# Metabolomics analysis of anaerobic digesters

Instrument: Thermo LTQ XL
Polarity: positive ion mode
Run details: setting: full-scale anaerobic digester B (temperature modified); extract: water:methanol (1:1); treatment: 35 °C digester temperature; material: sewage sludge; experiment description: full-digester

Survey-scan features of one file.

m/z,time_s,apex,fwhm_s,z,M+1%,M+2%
193.143,793,9.6e3,22,-,-,-
402.047,793,9.4e3,6,-,-,-
64.017,793,9.0e3,4,-,-,-
325.072,793,4.9e4,35,-,-,-
80.947,793,1.8e4,16,-,-,-
639.404,793,1.1e4,6,-,-,-
261.130,793,1.0e4,10,-,-,-
74.096,794,1.2e5,56,-,-,-
480.279,794,1.0e4,19,-,-,-
130.158,795,8.2e4,79,-,-,-
112.895,795,3.1e4,10,-,-,-
386.072,795,1.5e4,20,-,-,-
464.304,795,1.4e4,37,-,-,-
326.067,796,3.2e4,30,-,-,-
671.921,796,1.5e4,8,-,-,-
104.992,798,4.1e5,4,-,-,-
77.071,798,1.3e4,12,-,-,-
406.072,798,9.8e3,4,-,-,-
194.730,798,9.4e3,36,-,-,-
181.028,799,1.2e5,33,-,-,-
64.015,799,2.4e4,17,-,-,-
164.106,800,3.8e4,11,-,-,-
286.122,800,2.3e4,10,-,-,-
683.179,800,2.0e4,4,-,-,-
672.425,801,2.3e4,14,-,-,-
683.431,801,1.5e4,7,-,-,-
677.656,801,8.8e3,6,-,-,-
217.104,801,9.4e3,41,-,-,-
82.026,802,1.9e4,25,-,-,-
200.026,802,1.2e4,5,-,-,-
309.098,803,3.5e4,9,-,-,-
176.139,803,2.8e4,36,-,-,-
366.054,803,9.3e3,6,-,-,-
286.107,804,2.6e4,16,-,-,-
117.113,804,9.2e3,8,-,-,-
105.042,805,4.5e4,10,-,-,-
146.093,805,2.2e4,18,-,-,-
311.095,805,1.2e4,36,-,-,-
661.167,805,1.1e4,7,-,-,-
650.160,806,1.7e4,6,-,-,-
